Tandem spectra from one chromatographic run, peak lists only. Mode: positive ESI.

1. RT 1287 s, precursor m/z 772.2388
(68.962, 14%); (70.981, 9%); (74.038, 7%); (82.935, 37%); (97.089, 17%); (148.995, 14%); (166.948, 8%); (170.115, 7%); (184.076, 96%); (187.986, 6%); (221.117, 34%); (225.046, 32%); (238.242, 10%); (239.073, 25%); (265.102, 9%); (268.312, 21%); (294.297, 17%); (295.202, 21%); (299.045, 23%); (314.249, 37%); (315.239, 71%); (316.311, 100%); (368.929, 9%); (464.980, 5%); (490.040, 99%); (490.802, 7%); (506.888, 12%); (511.101, 6%); (534.022, 36%); (538.973, 7%); (574.866, 8%); (602.160, 9%); (711.858, 6%); (712.212, 13%); (728.167, 5%); (754.370, 7%)

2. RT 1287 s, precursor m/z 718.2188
(95.092, 31%); (97.057, 13%); (109.071, 17%); (123.104, 33%); (184.124, 36%); (196.065, 26%); (222.145, 13%); (240.218, 61%); (358.962, 38%); (385.711, 13%); (386.808, 67%); (401.820, 28%); (427.653, 16%); (428.887, 81%); (442.838, 18%); (443.713, 40%); (470.909, 80%); (485.685, 37%); (486.084, 14%); (495.828, 16%); (497.988, 16%); (499.696, 14%); (511.850, 20%); (512.961, 100%); (516.703, 30%); (523.963, 23%); (544.912, 37%); (565.871, 35%); (566.489, 13%); (566.960, 19%); (580.912, 89%); (593.918, 29%); (607.960, 56%); (670.379, 33%); (670.681, 17%); (671.439, 64%)

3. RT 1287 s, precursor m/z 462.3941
(72.930, 11%); (81.104, 3%); (88.085, 7%); (91.122, 11%); (94.979, 2%); (109.092, 2%); (123.057, 3%); (137.066, 1%); (142.079, 43%); (143.043, 2%); (149.089, 12%); (151.066, 2%); (159.111, 2%); (167.058, 9%); (202.142, 1%); (216.003, 1%); (223.103, 3%); (224.947, 5%); (227.147, 1%); (284.732, 3%); (321.372, 31%); (341.007, 16%); (343.053, 4%); (358.948, 100%); (363.420, 1%); (385.277, 2%); (406.200, 1%); (429.073, 28%); (444.477, 1%); (444.943, 2%); (445.322, 2%)

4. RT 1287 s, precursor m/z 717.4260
(95.076, 4%); (183.986, 27%); (221.077, 4%); (258.822, 4%); (259.222, 13%); (282.066, 7%); (283.303, 9%); (402.284, 5%); (416.322, 6%); (497.258, 13%); (669.477, 85%); (670.448, 100%); (671.189, 8%); (687.465, 6%)

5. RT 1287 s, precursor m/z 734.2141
(71.070, 2%); (85.012, 3%); (102.040, 2%); (123.075, 2%); (125.914, 6%); (137.047, 2%); (140.128, 7%); (154.048, 4%); (184.045, 39%); (193.234, 3%); (210.232, 63%); (212.263, 4%); (241.085, 3%); (264.269, 13%); (265.216, 6%); (281.927, 2%); (282.306, 24%); (282.753, 2%); (300.325, 12%); (314.249, 3%); (344.328, 2%); (414.267, 3%); (439.353, 3%); (468.830, 4%); (484.140, 2%); (510.966, 6%); (514.446, 2%); (536.586, 15%); (537.159, 3%); (542.801, 4%); (554.600, 100%); (555.419, 3%); (562.032, 3%); (572.536, 30%); (572.976, 3%); (716.201, 3%)

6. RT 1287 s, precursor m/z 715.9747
(95.060, 8%); (220.080, 8%); (238.159, 8%); (355.770, 5%); (356.685, 41%); (357.409, 5%); (383.745, 5%); (384.831, 86%); (398.834, 5%); (399.772, 26%); (400.740, 21%); (426.019, 11%); (426.857, 95%); (440.928, 5%); (441.781, 52%); (442.747, 7%); (467.666, 8%); (468.868, 67%); (479.688, 10%); (483.864, 39%); (493.858, 6%); (495.858, 14%); (510.914, 100%); (511.817, 6%); (514.859, 49%); (515.859, 7%); (521.884, 17%); (526.900, 9%); (536.898, 16%); (537.962, 7%); (542.884, 38%); (563.958, 17%); (564.901, 16%); (578.966, 65%); (591.911, 25%); (606.002, 56%)

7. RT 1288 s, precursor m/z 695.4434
(111.113, 5%); (119.155, 95%); (132.997, 19%); (153.024, 6%); (292.071, 4%); (347.224, 5%); (437.188, 4%); (454.247, 7%); (460.156, 4%); (471.197, 18%); (472.299, 20%); (479.316, 6%); (480.160, 6%); (480.479, 6%); (493.266, 10%); (509.358, 4%); (510.185, 11%); (513.482, 8%); (527.169, 5%); (527.502, 5%); (528.299, 35%); (535.293, 10%); (536.394, 75%); (549.345, 27%); (583.286, 16%); (584.376, 94%); (591.381, 10%); (592.451, 59%); (595.428, 7%); (605.382, 34%); (623.495, 10%); (639.399, 11%); (640.436, 100%); (648.455, 56%); (661.455, 93%); (679.504, 9%)

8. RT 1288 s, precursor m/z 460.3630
(56.997, 31%); (68.993, 10%); (71.067, 15%); (81.016, 7%); (83.095, 11%); (85.001, 18%); (95.124, 19%); (97.021, 15%); (109.066, 7%); (119.158, 8%); (123.049, 16%); (137.092, 10%); (145.123, 7%); (149.019, 25%); (151.143, 8%); (158.966, 69%); (160.044, 40%); (167.020, 10%); (221.081, 12%); (222.176, 9%); (223.264, 9%); (224.950, 19%); (225.925, 15%); (227.009, 18%); (228.837, 8%); (239.024, 17%); (241.035, 16%); (247.181, 8%); (300.349, 8%); (301.137, 12%); (369.189, 9%); (384.375, 100%); (405.343, 41%); (425.291, 11%); (428.396, 8%); (443.404, 16%)

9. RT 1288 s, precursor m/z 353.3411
(54.910, 2%); (56.907, 42%); (58.922, 2%); (66.992, 3%); (68.962, 100%); (71.029, 5%); (80.958, 4%); (83.082, 4%); (85.051, 5%); (97.059, 8%); (99.987, 10%); (106.973, 2%); (109.042, 4%); (111.020, 4%); (123.106, 3%); (134.969, 3%); (149.124, 4%); (181.211, 2%); (185.027, 9%); (191.036, 2%); (197.239, 2%); (199.177, 3%); (229.177, 2%); (230.169, 3%); (233.116, 3%); (236.937, 2%); (237.267, 2%); (239.223, 2%); (241.052, 22%); (257.198, 2%); (285.300, 2%); (293.091, 2%); (297.289, 17%); (299.092, 2%); (307.003, 2%); (335.248, 8%)

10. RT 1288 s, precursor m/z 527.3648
(88.967, 2%); (104.144, 2%); (133.014, 2%); (183.906, 2%); (202.059, 1%); (217.123, 1%); (347.133, 2%); (359.007, 1%); (359.350, 1%); (414.870, 2%); (415.303, 35%); (427.120, 1%); (471.333, 100%); (472.041, 3%)

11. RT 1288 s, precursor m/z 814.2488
(100.909, 2%); (108.982, 5%); (125.006, 100%); (175.013, 2%); (183.986, 22%); (239.202, 3%); (247.116, 3%); (266.807, 3%); (282.176, 3%); (300.187, 3%); (314.086, 3%); (318.326, 6%); (326.391, 3%); (347.773, 3%); (381.277, 3%); (386.316, 4%); (426.413, 3%); (485.066, 3%); (511.370, 2%); (522.090, 4%); (533.947, 4%); (536.502, 12%); (547.212, 2%); (554.498, 44%); (555.030, 4%); (572.477, 17%); (627.668, 3%); (634.492, 3%); (683.783, 2%); (695.414, 3%); (712.093, 4%); (722.131, 3%); (738.100, 2%); (749.631, 2%); (752.378, 2%); (776.658, 2%)

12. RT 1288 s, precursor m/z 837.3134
(71.007, 17%); (72.957, 21%); (81.063, 68%); (95.070, 50%); (103.984, 45%); (121.126, 19%); (123.071, 23%); (148.043, 19%); (166.063, 31%); (184.091, 44%); (185.937, 18%); (216.148, 100%); (268.879, 17%); (274.944, 18%); (280.125, 20%); (322.382, 22%); (340.407, 26%); (358.194, 29%); (400.978, 17%); (453.362, 17%); (490.095, 66%); (522.486, 16%); (527.195, 16%); (565.109, 17%); (583.160, 19%); (594.088, 17%); (623.301, 43%); (623.725, 77%); (654.487, 19%); (696.328, 29%); (708.182, 19%); (714.326, 20%); (770.395, 19%); (791.283, 24%); (819.295, 20%); (819.942, 17%)

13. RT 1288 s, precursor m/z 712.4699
(86.035, 4%); (119.153, 16%); (121.086, 6%); (133.163, 5%); (184.044, 30%); (185.000, 8%); (197.219, 5%); (245.278, 9%); (347.214, 11%); (399.881, 5%); (403.053, 4%); (415.105, 9%); (440.054, 5%); (453.274, 13%); (474.274, 6%); (479.553, 4%); (483.163, 5%); (495.189, 4%); (509.352, 16%); (527.270, 25%); (527.769, 6%); (529.352, 4%); (535.319, 42%); (536.400, 5%); (549.189, 4%); (551.495, 9%); (565.297, 7%); (583.278, 93%); (591.362, 68%); (600.176, 4%); (605.290, 4%); (639.408, 100%); (647.256, 47%); (647.618, 55%); (653.402, 5%); (695.489, 61%)

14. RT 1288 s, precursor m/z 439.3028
(57.009, 4%); (62.043, 2%); (69.035, 1%); (71.063, 1%); (81.043, 2%); (83.046, 2%); (95.075, 2%); (97.044, 2%); (102.060, 5%); (103.055, 2%); (112.069, 1%); (120.944, 1%); (123.066, 2%); (126.132, 6%); (127.120, 3%); (144.003, 17%); (145.073, 8%); (151.102, 1%); (165.145, 1%); (239.133, 1%); (283.307, 5%); (284.270, 7%); (301.267, 2%); (327.104, 2%); (340.299, 28%); (340.937, 4%); (341.374, 100%); (379.334, 8%); (383.169, 8%); (421.151, 3%); (421.510, 2%)

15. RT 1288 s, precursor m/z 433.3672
(56.980, 79%); (58.020, 23%); (69.097, 63%); (71.064, 93%); (72.107, 25%); (81.046, 45%); (82.991, 45%); (84.003, 38%); (85.085, 54%); (86.061, 20%); (98.911, 15%); (111.123, 53%); (119.063, 34%); (120.093, 31%); (123.107, 65%); (124.083, 19%); (135.114, 24%); (143.171, 15%); (149.005, 72%); (151.079, 87%); (151.984, 34%); (167.089, 99%); (167.982, 55%); (171.004, 15%); (184.147, 28%); (191.042, 15%); (192.230, 17%); (202.203, 100%); (203.163, 17%); (216.184, 35%); (284.179, 40%); (285.056, 65%); (335.289, 14%); (384.674, 15%); (406.333, 22%); (416.363, 37%)

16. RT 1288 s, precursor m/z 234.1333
(55.006, 17%); (56.906, 12%); (70.964, 9%); (75.007, 3%); (82.965, 23%); (84.923, 7%); (89.084, 9%); (93.079, 3%); (95.038, 3%); (99.031, 9%); (100.070, 3%); (100.997, 18%); (106.097, 3%); (109.069, 4%); (110.965, 57%); (113.967, 3%); (121.936, 3%); (127.128, 7%); (128.997, 10%); (137.100, 3%); (145.152, 2%); (147.019, 5%); (148.134, 5%); (155.001, 83%); (159.912, 3%); (162.070, 3%); (173.097, 92%); (173.835, 5%); (177.999, 4%); (179.183, 3%); (188.188, 4%); (199.033, 15%); (205.988, 7%); (216.074, 5%); (217.081, 100%); (234.132, 93%)

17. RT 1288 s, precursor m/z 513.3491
(102.121, 1%); (133.020, 1%); (255.080, 1%); (345.221, 4%); (401.196, 38%); (456.818, 3%); (457.285, 100%); (495.224, 1%); (513.354, 49%)

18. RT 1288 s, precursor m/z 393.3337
(57.036, 35%); (69.035, 25%); (71.059, 31%); (72.018, 12%); (81.083, 16%); (83.032, 14%); (84.867, 4%); (95.120, 22%); (97.096, 17%); (99.104, 8%); (106.994, 7%); (109.086, 17%); (121.001, 9%); (123.151, 23%); (127.166, 7%); (135.047, 11%); (149.074, 100%); (150.019, 71%); (151.014, 58%); (155.064, 5%); (166.807, 6%); (167.953, 9%); (169.071, 9%); (175.100, 6%); (197.044, 4%); (199.150, 9%); (202.137, 4%); (267.265, 4%); (268.230, 32%); (281.129, 4%); (319.238, 5%); (333.148, 7%); (335.179, 7%); (337.182, 16%); (357.147, 6%); (375.348, 19%)

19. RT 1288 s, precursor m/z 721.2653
(86.107, 11%); (132.949, 3%); (145.092, 4%); (146.880, 6%); (184.027, 100%); (185.021, 34%); (186.061, 12%); (196.231, 5%); (225.104, 4%); (263.039, 4%); (355.995, 3%); (381.302, 3%); (409.889, 4%); (427.171, 4%); (445.489, 3%); (453.026, 4%); (453.471, 4%); (457.318, 3%); (467.355, 3%); (488.418, 4%); (500.371, 3%); (502.342, 3%); (509.247, 3%); (525.096, 6%); (538.527, 92%); (597.519, 10%); (598.379, 3%); (611.127, 3%); (618.164, 3%); (619.398, 4%); (633.293, 3%); (662.402, 52%); (662.792, 16%); (676.960, 3%); (685.539, 8%); (689.661, 3%)

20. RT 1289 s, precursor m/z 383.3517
(54.933, 9%); (56.977, 100%); (66.974, 57%); (68.993, 34%); (71.070, 93%); (79.086, 7%); (81.047, 75%); (83.106, 42%); (85.057, 81%); (95.094, 92%); (97.075, 69%); (99.033, 9%); (109.100, 84%); (113.096, 27%); (121.125, 12%); (131.089, 13%); (135.076, 14%); (137.048, 7%); (141.042, 29%); (147.127, 12%); (169.057, 24%); (177.042, 7%); (187.074, 8%); (197.039, 28%); (203.220, 11%); (212.977, 17%); (215.196, 7%); (229.163, 10%); (267.081, 25%); (283.072, 8%); (301.189, 8%); (309.285, 8%); (327.131, 33%); (347.254, 7%); (355.729, 26%); (365.275, 29%)

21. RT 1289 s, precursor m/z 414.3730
(57.045, 59%); (71.053, 13%); (74.063, 6%); (81.038, 16%); (85.053, 12%); (95.115, 21%); (97.120, 14%); (101.036, 11%); (102.101, 20%); (108.988, 14%); (111.033, 7%); (119.042, 12%); (121.041, 9%); (123.167, 8%); (129.078, 7%); (133.001, 16%); (150.011, 12%); (151.088, 8%); (165.064, 16%); (207.140, 19%); (211.063, 9%); (233.086, 6%); (255.123, 7%); (267.162, 9%); (270.956, 6%); (285.201, 15%); (301.051, 24%); (302.168, 61%); (308.320, 100%); (323.168, 8%); (341.355, 52%); (355.752, 6%); (356.399, 8%); (356.739, 10%); (379.247, 8%); (396.452, 23%)

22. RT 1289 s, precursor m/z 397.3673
(56.994, 100%); (66.975, 20%); (69.060, 35%); (71.081, 26%); (80.977, 40%); (82.989, 36%); (84.994, 22%); (88.084, 11%); (95.051, 61%); (97.037, 29%); (101.092, 14%); (109.074, 29%); (111.037, 16%); (113.109, 12%); (119.136, 54%); (123.077, 30%); (133.074, 34%); (135.082, 16%); (137.157, 15%); (161.033, 28%); (173.125, 12%); (175.125, 18%); (211.096, 15%); (217.174, 19%); (225.215, 13%); (229.190, 17%); (243.244, 12%); (255.192, 19%); (267.199, 13%); (271.205, 11%); (285.147, 24%); (341.196, 59%); (355.947, 17%); (369.453, 24%); (369.920, 24%); (379.255, 11%)

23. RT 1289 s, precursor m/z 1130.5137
(103.920, 23%); (146.988, 6%); (189.031, 8%); (271.128, 11%); (277.171, 8%); (295.088, 6%); (300.861, 14%); (315.343, 19%); (351.150, 14%); (373.329, 12%); (426.893, 17%); (441.213, 100%); (479.490, 6%); (489.416, 10%); (518.048, 20%); (534.461, 6%); (535.205, 15%); (597.397, 14%); (631.125, 14%); (670.360, 21%); (697.785, 14%); (719.903, 9%); (734.381, 16%); (750.678, 10%); (792.194, 9%); (800.574, 10%); (831.942, 8%); (838.800, 17%); (902.014, 10%); (929.608, 13%); (943.471, 6%); (950.636, 7%); (993.394, 20%); (1039.628, 9%); (1070.503, 6%); (1112.440, 5%)

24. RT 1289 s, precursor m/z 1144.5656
(97.070, 7%); (104.045, 15%); (239.164, 10%); (294.995, 7%); (338.696, 8%); (341.166, 9%); (449.324, 6%); (455.269, 100%); (462.989, 18%); (499.202, 6%); (507.653, 8%); (532.787, 14%); (555.097, 25%); (562.378, 10%); (563.867, 12%); (579.927, 14%); (592.711, 9%); (599.551, 6%); (667.679, 7%); (681.725, 6%); (687.598, 10%); (712.297, 7%); (750.924, 7%); (775.217, 7%); (782.268, 13%); (792.568, 17%); (824.489, 11%); (838.287, 8%); (840.532, 9%); (871.600, 12%); (896.488, 8%); (897.168, 22%); (931.821, 12%); (933.457, 8%); (1002.406, 9%); (1050.177, 13%)

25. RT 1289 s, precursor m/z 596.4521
(67.033, 2%); (71.009, 4%); (73.989, 2%); (80.993, 28%); (83.043, 32%); (85.084, 2%); (86.076, 3%); (93.075, 2%); (95.065, 3%); (97.113, 3%); (98.122, 16%); (100.068, 5%); (109.080, 3%); (115.112, 2%); (116.026, 4%); (122.008, 3%); (123.094, 26%); (124.100, 2%); (133.132, 2%); (138.173, 5%); (142.046, 2%); (150.932, 2%); (160.081, 2%); (180.172, 15%); (184.071, 4%); (198.169, 32%); (312.208, 25%); (330.140, 9%); (365.389, 33%); (408.399, 4%); (446.414, 4%); (455.229, 3%); (464.417, 100%); (482.281, 3%); (543.462, 2%); (561.436, 2%)

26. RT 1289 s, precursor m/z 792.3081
(76.979, 3%); (102.132, 11%); (104.091, 5%); (124.953, 3%); (137.988, 3%); (147.169, 3%); (159.107, 3%); (168.149, 3%); (183.987, 63%); (201.187, 4%); (230.265, 8%); (267.779, 3%); (268.290, 3%); (299.246, 4%); (315.060, 3%); (393.168, 4%); (420.004, 6%); (438.253, 5%); (438.654, 3%); (455.272, 6%); (485.723, 4%); (487.456, 3%); (488.247, 7%); (600.413, 4%); (611.539, 6%); (628.485, 4%); (668.664, 3%); (668.985, 3%); (672.047, 3%); (693.651, 3%); (711.883, 3%); (733.354, 6%); (760.296, 4%); (774.028, 25%); (774.403, 100%); (774.786, 10%)

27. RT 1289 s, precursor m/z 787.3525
(68.993, 2%); (71.043, 3%); (73.969, 1%); (79.090, 3%); (80.999, 15%); (83.034, 4%); (86.114, 1%); (95.090, 11%); (97.098, 6%); (98.968, 3%); (111.019, 2%); (114.088, 5%); (124.131, 2%); (125.080, 2%); (128.095, 2%); (137.136, 1%); (142.102, 29%); (169.106, 1%); (183.118, 8%); (184.033, 23%); (185.112, 4%); (186.020, 1%); (266.253, 3%); (267.289, 28%); (292.273, 7%); (310.236, 47%); (310.743, 2%); (313.961, 2%); (314.329, 66%); (314.965, 4%); (315.368, 100%); (316.149, 2%); (490.073, 3%); (534.044, 2%); (770.511, 3%); (771.388, 41%)

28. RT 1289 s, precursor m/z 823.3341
(70.947, 4%); (73.976, 4%); (79.095, 5%); (81.070, 56%); (83.025, 4%); (84.991, 3%); (86.122, 6%); (95.130, 8%); (97.128, 6%); (99.090, 10%); (107.107, 3%); (115.997, 3%); (124.101, 8%); (125.096, 4%); (129.986, 14%); (142.102, 100%); (184.037, 15%); (184.840, 2%); (284.088, 2%); (306.088, 2%); (310.205, 7%); (477.888, 2%); (490.155, 26%); (490.746, 2%); (533.766, 4%); (534.117, 4%); (557.780, 2%); (590.194, 22%); (591.301, 2%); (602.410, 2%); (619.687, 2%); (640.565, 9%); (763.089, 2%); (764.714, 4%); (772.336, 7%); (805.663, 2%)

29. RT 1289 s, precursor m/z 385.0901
(54.897, 6%); (57.050, 3%); (72.990, 15%); (80.940, 4%); (90.946, 13%); (99.022, 41%); (102.120, 9%); (123.115, 6%); (141.951, 4%); (142.972, 4%); (149.092, 18%); (159.045, 3%); (159.945, 23%); (161.124, 3%); (167.055, 21%); (169.886, 5%); (171.957, 9%); (202.155, 6%); (214.079, 3%); (215.989, 5%); (221.064, 41%); (225.051, 100%); (225.987, 4%); (226.971, 19%); (234.111, 4%); (239.097, 50%); (243.933, 19%); (261.768, 4%); (280.983, 6%); (284.782, 3%); (295.055, 15%); (299.103, 25%); (312.894, 5%); (334.686, 7%); (356.771, 68%); (367.336, 6%)

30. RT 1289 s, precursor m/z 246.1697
(54.996, 11%); (56.996, 5%); (57.977, 4%); (69.016, 69%); (73.006, 10%); (83.024, 11%); (97.115, 12%); (99.861, 3%); (100.962, 6%); (102.014, 6%); (104.917, 5%); (109.117, 3%); (110.958, 10%); (112.043, 6%); (113.919, 8%); (115.151, 100%); (116.131, 3%); (119.007, 3%); (123.064, 7%); (129.167, 4%); (131.950, 9%); (133.940, 13%); (140.982, 5%); (146.005, 7%); (160.000, 9%); (160.938, 4%); (161.923, 44%); (162.995, 6%); (164.995, 4%); (172.075, 7%); (187.033, 3%); (190.044, 5%); (202.126, 4%); (211.223, 5%); (217.909, 11%); (229.182, 4%)

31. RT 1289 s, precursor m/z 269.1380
(54.942, 44%); (55.921, 14%); (56.976, 31%); (66.960, 3%); (69.051, 6%); (70.070, 3%); (71.004, 23%); (81.088, 10%); (81.966, 2%); (83.102, 10%); (84.045, 2%); (85.057, 14%); (95.046, 5%); (99.071, 100%); (100.096, 48%); (101.949, 3%); (109.055, 2%); (110.074, 3%); (111.989, 2%); (123.158, 2%); (124.849, 2%); (125.859, 5%); (132.154, 2%); (132.971, 3%); (135.035, 3%); (137.070, 5%); (143.016, 2%); (149.985, 3%); (158.082, 19%); (166.882, 3%); (193.153, 3%); (196.057, 2%); (206.916, 2%); (224.284, 2%); (228.046, 11%); (252.101, 5%)

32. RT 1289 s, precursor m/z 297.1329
(54.934, 39%); (56.988, 100%); (68.914, 12%); (71.049, 14%); (72.995, 16%); (79.005, 8%); (81.092, 29%); (83.004, 14%); (85.056, 9%); (91.090, 16%); (92.973, 9%); (95.082, 9%); (97.075, 17%); (107.104, 4%); (109.009, 10%); (111.153, 6%); (121.161, 9%); (125.065, 5%); (133.032, 11%); (135.128, 4%); (138.977, 6%); (149.070, 5%); (151.068, 5%); (167.032, 5%); (184.996, 13%); (213.078, 6%); (215.040, 5%); (224.976, 30%); (226.102, 9%); (227.060, 60%); (229.075, 11%); (230.940, 6%); (241.090, 32%); (279.112, 9%); (281.005, 16%); (282.999, 9%)

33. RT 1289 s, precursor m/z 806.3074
(78.986, 1%); (81.081, 8%); (82.104, 2%); (86.088, 3%); (114.077, 3%); (124.044, 1%); (125.065, 2%); (130.007, 2%); (142.127, 9%); (143.010, 3%); (184.072, 100%); (185.030, 15%); (222.134, 13%); (223.181, 3%); (226.061, 1%); (240.110, 2%); (268.325, 1%); (282.070, 4%); (310.247, 1%); (341.045, 4%); (342.118, 2%); (354.101, 6%); (355.136, 3%); (396.064, 1%); (438.256, 1%); (481.276, 1%); (490.013, 4%); (491.195, 1%); (494.245, 1%); (495.239, 2%); (534.072, 1%); (538.248, 1%); (550.442, 4%); (551.339, 7%); (607.427, 2%); (651.394, 4%)

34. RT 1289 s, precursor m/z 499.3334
(56.981, 1%); (104.125, 1%); (123.128, 1%); (184.104, 2%); (313.338, 2%); (331.175, 2%); (371.087, 1%); (383.105, 1%); (384.735, 1%); (387.264, 20%); (441.284, 2%); (442.876, 2%); (443.320, 100%); (446.152, 1%); (463.324, 1%); (481.328, 2%); (481.830, 1%)

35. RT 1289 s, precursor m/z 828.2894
(81.013, 3%); (86.019, 2%); (94.994, 2%); (108.099, 3%); (108.879, 1%); (124.926, 2%); (136.983, 7%); (137.965, 4%); (146.841, 3%); (180.115, 4%); (181.083, 5%); (184.031, 53%); (184.895, 4%); (314.245, 8%); (314.657, 1%); (442.241, 2%); (489.413, 2%); (498.962, 1%); (501.304, 1%); (516.284, 2%); (556.887, 2%); (569.925, 7%); (571.071, 7%); (571.888, 2%); (573.394, 1%); (584.123, 4%); (584.978, 2%); (599.121, 1%); (613.171, 7%); (614.126, 8%); (642.127, 71%); (643.100, 100%); (643.841, 1%); (673.569, 2%); (770.253, 4%); (811.276, 7%)

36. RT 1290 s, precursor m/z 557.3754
(70.924, 3%); (88.976, 5%); (99.045, 100%); (123.102, 6%); (124.979, 4%); (143.076, 3%); (150.891, 3%); (215.162, 3%); (225.186, 3%); (242.773, 3%); (245.074, 3%); (264.279, 11%); (273.173, 3%); (291.177, 5%); (299.088, 4%); (301.170, 3%); (303.272, 3%); (315.273, 3%); (347.236, 11%); (389.169, 6%); (403.233, 8%); (409.328, 5%); (427.255, 3%); (445.098, 22%); (445.445, 18%); (455.352, 4%); (459.183, 5%); (483.135, 10%); (483.487, 3%); (484.144, 3%); (491.241, 3%); (493.975, 3%); (501.429, 45%); (521.671, 5%); (539.471, 15%); (540.362, 6%)

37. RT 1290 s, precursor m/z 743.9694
(74.021, 13%); (123.061, 12%); (184.014, 20%); (356.302, 12%); (386.114, 17%); (412.749, 14%); (413.063, 12%); (413.847, 52%); (427.913, 17%); (428.830, 28%); (442.889, 15%); (454.798, 34%); (455.503, 23%); (455.862, 25%); (469.518, 14%); (470.751, 58%); (483.934, 24%); (484.673, 20%); (497.046, 19%); (497.948, 88%); (511.757, 40%); (512.698, 45%); (513.002, 26%); (513.369, 51%); (525.584, 14%); (526.957, 30%); (538.871, 37%); (539.621, 45%); (540.002, 100%); (571.588, 16%); (579.721, 21%); (580.198, 15%); (620.529, 16%); (621.090, 23%); (621.835, 96%); (702.859, 24%)

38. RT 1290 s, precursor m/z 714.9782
(336.667, 7%); (355.748, 44%); (383.671, 53%); (384.027, 21%); (397.730, 13%); (398.855, 43%); (424.737, 29%); (425.978, 40%); (438.007, 9%); (440.735, 39%); (441.127, 6%); (466.945, 6%); (467.757, 74%); (468.127, 23%); (479.861, 6%); (482.993, 57%); (493.746, 11%); (495.023, 9%); (509.881, 100%); (510.450, 11%); (513.819, 23%); (514.742, 14%); (520.821, 7%); (522.896, 8%); (536.015, 13%); (540.993, 16%); (541.504, 8%); (541.945, 48%); (562.873, 18%); (563.727, 25%); (576.959, 9%); (577.884, 65%); (590.982, 24%); (604.962, 24%); (605.347, 12%); (697.452, 9%)

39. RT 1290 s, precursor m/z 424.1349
(57.001, 7%); (59.015, 3%); (69.076, 8%); (71.070, 5%); (81.013, 4%); (83.062, 7%); (85.045, 4%); (88.926, 8%); (95.005, 3%); (99.076, 100%); (111.130, 7%); (112.911, 3%); (121.027, 4%); (123.149, 8%); (132.924, 7%); (142.128, 4%); (142.929, 6%); (163.151, 3%); (165.160, 4%); (184.153, 7%); (202.096, 4%); (239.062, 5%); (267.893, 3%); (285.231, 4%); (312.299, 5%); (346.384, 4%); (352.127, 16%); (353.189, 8%); (353.813, 18%); (364.295, 5%); (366.362, 3%); (368.107, 39%); (381.457, 3%); (388.362, 4%); (398.157, 4%); (406.389, 3%)

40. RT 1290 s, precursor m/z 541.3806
(341.281, 1%); (373.247, 2%); (429.327, 20%); (485.371, 100%)

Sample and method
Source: Homo sapiens
MS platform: Orbitrap Eclipse
Study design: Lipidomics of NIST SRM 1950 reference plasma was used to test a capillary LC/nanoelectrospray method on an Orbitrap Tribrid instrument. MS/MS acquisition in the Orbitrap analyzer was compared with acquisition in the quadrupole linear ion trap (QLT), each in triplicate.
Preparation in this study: NIST SRM 1950 plasma lipid extract, capillary nanoLC, nanoelectrospray, Orbitrap Eclipse; data-dependent MS/MS acquired in Orbitrap or linear ion trap.
Material: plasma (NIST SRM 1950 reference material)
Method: MS/MS in quadrupole linear ion trap
Project: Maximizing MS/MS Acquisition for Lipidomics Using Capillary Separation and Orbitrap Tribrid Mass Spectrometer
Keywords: lipidomics, nanoLC, tribrid instrument
Accession: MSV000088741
